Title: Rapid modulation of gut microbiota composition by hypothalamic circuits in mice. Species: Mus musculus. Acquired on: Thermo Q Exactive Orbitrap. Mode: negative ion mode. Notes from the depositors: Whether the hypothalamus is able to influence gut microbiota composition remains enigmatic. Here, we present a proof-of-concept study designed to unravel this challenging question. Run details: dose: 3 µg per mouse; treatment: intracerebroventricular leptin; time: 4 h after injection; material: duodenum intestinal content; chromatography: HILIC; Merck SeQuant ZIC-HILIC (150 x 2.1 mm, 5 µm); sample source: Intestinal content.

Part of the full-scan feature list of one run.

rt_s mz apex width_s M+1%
1517 154.9972 5.0e4 29 -
1517 201.8484 4.4e4 29 -
1517 116.9084 4.1e4 19 -
1517 172.9423 3.7e4 71 -
1520 403.3065 6.7e4 139 -
1520 155.8754 3.7e4 26 -
1520 179.0572 3.4e4 32 -
1523 182.9975 1.4e5 64 -
1523 240.9023 1.1e5 254 -
1523 303.0833 1.1e5 39 -
1523 90.9953 1.1e5 45 -
1523 213.9172 7.1e4 90 -
1523 174.8297 6.2e4 68 -
1523 136.8959 3.7e4 48 -
1523 244.8964 2.9e4 19 -
1523 173.0576 2.7e4 42 -
1527 265.8770 6.5e4 221 -
1527 138.8613 5.2e4 16 -
1527 272.9116 3.5e4 48 -
1527 244.9854 2.9e4 32 -
1533 91.0283 3.7e5 23 -
1536 171.9873 4.3e4 67 -
1536 90.9769 3.8e4 32 -
1536 163.9093 3.1e4 26 -
1536 162.8951 3.1e4 35 -
1543 140.0366 4.8e4 58 -
1543 282.9403 4.1e4 39 -
1546 68.9958 5.1e5 55 -
1546 182.9827 1.8e5 29 -
1546 313.0981 4.9e4 45 -
1546 183.0045 4.4e4 48 -
1546 221.9031 4.3e4 42 -
1546 183.8988 3.6e4 23 -
1549 91.0271 3.8e5 29 -
1549 122.8955 3.0e5 263 -
1549 90.9827 1.7e5 19 -
1549 275.9058 1.1e5 148 -
1549 292.8962 5.5e4 42 -
1549 235.9264 4.9e4 209 -
1549 163.9300 3.1e4 39 -
